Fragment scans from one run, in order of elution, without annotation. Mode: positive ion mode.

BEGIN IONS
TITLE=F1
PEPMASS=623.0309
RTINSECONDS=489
269.9298 8
274.9342 7
289.9468 12
290.9167 8
311.9338 7
331.9534 22
333.9489 7
349.9582 7
351.9588 17
353.9468 9
371.9692 7
393.9734 35
394.9294 6
394.9698 7
413.9739 24
415.9731 22
416.9793 7
455.9523 12
455.9969 15
457.9759 10
475.9903 33
477.9946 60
479.0048 10
540.0079 92
541.0007 9
558.0198 33
559.0184 8
623.0336 100
END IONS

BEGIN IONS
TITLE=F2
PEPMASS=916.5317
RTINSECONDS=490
146.9778 50
164.9880 6
184.0470 5
188.0142 5
324.9983 9
575.4927 18
597.4747 36
598.4877 17
721.4776 40
722.4859 25
723.4788 5
780.5541 100
781.3797 4
781.5610 35
782.5643 13
END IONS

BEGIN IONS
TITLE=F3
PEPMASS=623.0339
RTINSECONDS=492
125.9946 11
269.9421 8
289.9455 13
309.9533 7
329.9488 7
331.9558 12
333.9549 10
351.9669 8
353.9580 10
354.9382 8
393.9163 8
393.9698 29
394.9656 7
395.9715 7
413.9738 27
415.9748 24
455.9926 20
457.9802 9
475.9937 28
477.9899 44
478.9839 8
496.0011 7
539.8965 7
540.0063 100
541.0117 8
557.9390 7
558.0152 34
623.0314 88
END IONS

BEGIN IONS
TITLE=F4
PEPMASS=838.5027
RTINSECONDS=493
109.0937 7
125.1364 5
146.9795 71
167.9776 7
184.0709 100
185.0762 10
575.5067 20
576.5051 13
577.5150 8
597.4897 66
598.3369 5
598.4914 27
599.4787 5
645.4163 7
721.4131 18
721.4713 59
722.4499 10
722.5014 12
723.5031 10
780.4061 5
780.4525 12
780.5568 93
781.4702 5
781.5511 24
782.4990 5
782.5643 9
834.5838 7
836.5134 9
END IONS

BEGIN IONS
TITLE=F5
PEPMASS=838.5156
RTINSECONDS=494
146.9795 99
164.9930 9
167.9792 11
184.0721 100
185.0819 4
185.9918 5
239.2324 7
455.3217 6
465.2325 6
575.4116 5
575.5033 27
576.5075 12
597.3908 5
597.4777 44
598.4177 5
598.4908 24
647.4801 5
659.5072 5
721.4749 50
722.4763 33
723.5043 6
780.5521 93
781.5458 36
782.5496 11
783.5225 4
794.4631 5
836.5157 7
838.5157 8
END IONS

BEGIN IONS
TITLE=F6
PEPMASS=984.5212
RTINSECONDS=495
146.9809 40
147.0082 6
165.0009 5
184.0714 11
441.2603 5
465.2384 4
575.4490 4
575.4867 5
597.4367 5
597.4818 10
598.4543 10
598.4902 9
721.4775 23
722.3517 4
722.4919 22
745.4743 4
780.4333 11
780.5509 100
781.4368 5
781.5675 32
782.5612 11
806.5700 4
848.5474 5
END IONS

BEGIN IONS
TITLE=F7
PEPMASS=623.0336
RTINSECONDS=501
125.9842 5
248.9747 5
269.9252 5
274.9265 6
287.9454 6
289.9376 7
311.9393 7
331.9527 8
333.9492 7
351.9519 5
353.9544 10
371.9649 7
373.9630 6
393.9660 19
395.9665 5
413.9766 15
415.9595 15
455.9879 20
457.9737 7
475.9972 27
477.9887 30
478.9950 6
539.9086 6
540.0070 100
541.0167 12
558.0198 26
559.0206 5
623.0319 80
END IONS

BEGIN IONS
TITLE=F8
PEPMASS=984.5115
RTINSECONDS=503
146.9406 6
146.9829 27
184.0762 9
365.1350 5
576.4943 8
597.4078 6
597.4794 24
598.4838 7
599.4990 5
721.3664 7
721.4730 26
722.4283 7
722.4998 12
723.4447 6
723.4810 7
780.3729 6
780.5507 100
781.4508 10
781.5500 61
782.5577 17
783.5682 6
805.5394 6
806.5651 5
807.5668 5
848.5480 5
END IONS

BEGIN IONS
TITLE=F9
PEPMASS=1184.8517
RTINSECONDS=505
184.0728 24
721.4601 9
722.4588 5
758.5605 10
759.5670 5
780.4206 6
780.5529 100
781.4221 5
781.5530 37
782.5633 13
783.5624 5
784.5840 5
804.5481 16
805.5161 5
805.5463 5
806.5627 16
807.5771 9
808.5566 5
808.5960 6
828.5143 8
828.5500 7
829.5284 6
830.5094 4
830.5651 16
831.5818 7
848.5598 5
END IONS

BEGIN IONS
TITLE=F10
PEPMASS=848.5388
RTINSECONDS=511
146.9378 4
146.9820 83
164.9869 5
184.0694 9
465.2385 4
524.3271 4
555.3199 5
575.5008 15
576.4652 4
576.5070 12
597.3656 5
597.4846 53
598.4860 23
599.4662 5
721.4824 53
722.4805 21
723.4874 5
780.3547 4
780.4470 13
780.5518 100
781.4413 5
781.5530 49
782.5363 14
END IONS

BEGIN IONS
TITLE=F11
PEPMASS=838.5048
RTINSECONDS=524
124.9978 7
146.9483 6
146.9816 100
158.9618 7
184.0724 70
185.0759 5
185.9861 5
226.9487 13
263.2278 6
487.2263 7
524.3110 7
575.5063 21
576.4929 8
597.4882 60
598.4772 20
599.4969 6
601.4924 6
721.3033 8
721.4805 61
722.4860 30
723.4816 11
780.3248 8
780.5515 98
781.4139 7
781.5584 39
782.5500 7
836.4704 8
838.5050 8
END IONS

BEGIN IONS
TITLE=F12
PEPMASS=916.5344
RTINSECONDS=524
109.0804 6
146.9827 73
164.9954 7
226.9611 7
259.1748 7
415.1466 7
415.1922 6
441.2396 8
471.2361 9
472.2326 6
497.3211 10
527.3163 9
528.2964 8
575.4998 15
597.4965 45
598.3961 8
598.4446 7
598.5021 29
599.5015 6
721.3791 13
721.4745 53
722.4167 9
722.4908 17
780.5524 100
781.3956 8
781.5541 37
782.5116 7
782.5653 7
END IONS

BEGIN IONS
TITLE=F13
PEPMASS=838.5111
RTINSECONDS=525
96.0934 7
146.9830 85
147.9876 10
164.9904 10
184.0751 79
185.0693 8
216.9060 7
216.9263 8
226.9494 17
239.2435 8
263.2192 10
362.9234 7
544.2623 7
575.4870 31
576.5004 22
597.4136 15
597.4783 71
598.4844 42
599.5071 7
654.6039 8
721.4839 58
722.4898 28
723.5066 7
780.5529 100
781.5620 56
782.5637 13
836.5134 23
836.5889 9
END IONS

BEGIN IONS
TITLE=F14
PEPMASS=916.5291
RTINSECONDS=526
146.9398 8
146.9781 52
164.9884 10
216.9230 7
239.2423 5
259.1509 7
259.1731 6
352.8988 4
415.1682 7
465.2394 5
527.3176 7
528.7928 4
575.5271 13
576.4929 7
597.4072 12
597.4794 34
598.4387 6
598.4937 14
599.4793 6
721.3768 10
721.4758 39
722.4171 8
722.4823 20
723.5004 6
780.5509 100
781.5452 28
782.5525 16
783.5466 5
END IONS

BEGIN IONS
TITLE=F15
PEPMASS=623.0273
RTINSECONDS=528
125.9923 7
167.9975 11
216.9222 6
226.9489 7
289.9452 6
291.9417 8
329.9596 9
331.9472 6
349.9633 7
351.9539 9
353.9572 10
373.9766 8
393.9706 29
395.9606 7
413.9706 19
415.9525 9
415.9809 8
455.9943 15
476.0002 25
477.9865 35
478.9651 6
539.9259 14
540.0046 87
541.0098 13
558.0201 29
559.0137 6
620.4872 6
623.0342 100
END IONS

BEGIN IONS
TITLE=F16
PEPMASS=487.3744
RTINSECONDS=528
158.9604 11
184.8933 8
185.8928 5
216.9138 12
226.9451 6
445.8677 6
484.3802 6
485.3680 7
487.3720 100
END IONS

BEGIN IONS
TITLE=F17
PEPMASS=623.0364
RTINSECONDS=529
158.9664 7
226.9395 8
248.9762 7
267.9446 7
289.9387 10
311.9383 7
331.9548 12
335.2267 7
351.9638 8
353.9566 7
393.9584 15
413.9857 16
414.9706 6
415.9727 19
455.9686 17
457.9803 11
475.9911 21
477.9842 45
478.9527 8
478.9810 8
539.9210 8
540.0052 89
540.9711 7
541.0114 13
558.0198 28
620.4840 9
621.4356 7
623.0319 100
END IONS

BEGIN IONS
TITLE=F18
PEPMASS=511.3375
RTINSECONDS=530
106.0851 5
256.2587 8
257.2680 7
336.8005 5
469.1942 5
509.2563 10
511.3383 100
END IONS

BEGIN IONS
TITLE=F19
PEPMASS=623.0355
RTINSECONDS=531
158.9623 7
200.9537 10
216.9218 20
226.9498 16
245.9393 7
289.9477 18
290.9290 9
329.9499 7
331.9555 10
343.2145 9
351.9483 8
353.9458 7
393.9643 29
395.9655 8
411.9662 7
413.9767 22
415.9822 13
455.9783 23
475.9946 17
477.9907 37
540.0068 100
541.0056 7
558.0190 41
559.0166 9
602.0346 9
619.4932 12
620.4585 7
623.0377 89
END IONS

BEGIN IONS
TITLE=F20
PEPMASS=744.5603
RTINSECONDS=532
95.0863 8
109.0987 8
164.0087 8
175.1534 5
184.0735 100
185.0717 5
200.9561 19
216.9251 7
263.2362 5
265.2214 5
265.2557 4
603.4286 4
603.5285 43
604.5233 15
605.5499 5
END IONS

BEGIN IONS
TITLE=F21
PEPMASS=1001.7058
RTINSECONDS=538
499.3364 76
500.3434 26
501.3396 4
525.3530 100
526.3542 28
527.3640 6
END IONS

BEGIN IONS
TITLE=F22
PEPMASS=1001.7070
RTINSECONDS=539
226.9501 6
499.3356 52
500.3420 18
525.3547 100
526.3569 27
527.3582 6
END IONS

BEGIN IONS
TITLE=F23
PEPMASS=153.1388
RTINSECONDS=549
96.0787 9
111.0293 3
111.0962 5
112.0938 3
125.1078 10
126.1130 4
153.1364 100
END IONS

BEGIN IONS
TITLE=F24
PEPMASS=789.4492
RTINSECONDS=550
120.9645 9
164.0050 24
167.9824 5
184.0718 100
185.0753 13
186.0806 5
226.9532 6
261.1099 12
287.0795 6
409.1293 15
410.1281 7
421.3303 9
439.2168 6
569.3428 12
627.5408 6
628.5370 5
649.5106 13
651.5440 5
667.3975 4
789.4500 86
END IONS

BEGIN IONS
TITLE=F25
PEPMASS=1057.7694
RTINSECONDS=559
146.9816 6
226.9558 12
270.9805 8
362.9219 5
420.8849 6
525.3472 10
527.2538 6
527.3698 83
528.2805 7
528.3708 32
529.3504 7
531.4850 5
553.2798 7
553.3821 100
554.3840 48
555.3931 8
673.5165 9
722.4935 6
780.5493 11
781.4088 5
781.5626 11
782.4301 5
782.5246 5
788.5148 5
806.5819 9
856.5416 6
856.5963 16
857.5817 6
END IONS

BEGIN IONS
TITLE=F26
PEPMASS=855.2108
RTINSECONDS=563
146.9805 37
158.9647 8
200.9551 11
216.9229 11
226.9434 9
241.0735 5
243.9309 5
250.8757 6
294.9471 4
341.3083 4
378.8885 5
429.0952 4
469.2670 5
651.5483 12
652.5070 4
673.4248 12
673.5186 33
674.5309 16
675.5397 6
788.5168 12
796.5256 5
797.4123 5
797.5052 18
798.4861 8
799.5073 4
852.6276 5
853.5533 7
855.2171 100
END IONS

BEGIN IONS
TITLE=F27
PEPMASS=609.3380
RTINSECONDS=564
158.9602 16
200.9169 27
200.9501 100
208.8871 19
216.9194 46
217.0480 16
218.0897 16
218.9232 23
226.9501 26
283.2582 41
317.2156 24
330.1875 16
331.2190 15
607.3057 21
607.3759 15
607.4420 29
607.4829 21
END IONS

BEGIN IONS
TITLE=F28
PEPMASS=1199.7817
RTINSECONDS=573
216.9209 2
226.9429 2
360.8373 2
536.8067 2
620.2925 3
780.5273 3
841.4064 2
856.5803 3
856.6425 2
857.5748 2
868.7611 2
1197.7955 4
1199.7769 100
END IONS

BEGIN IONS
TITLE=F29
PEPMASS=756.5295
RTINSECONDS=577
184.0732 100
216.9233 10
226.9501 9
END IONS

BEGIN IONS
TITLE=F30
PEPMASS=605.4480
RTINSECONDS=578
200.9520 17
206.8904 8
208.8833 4
216.9203 28
218.9162 5
226.9452 8
323.1933 100
324.1946 18
325.2117 13
327.2276 72
328.1963 8
328.2285 15
603.4190 5
END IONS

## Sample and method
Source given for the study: animalia
Instrument: maXis
Preparation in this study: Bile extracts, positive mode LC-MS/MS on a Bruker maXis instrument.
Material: bile
Method: positive mode LC-MS/MS, maXis
Project: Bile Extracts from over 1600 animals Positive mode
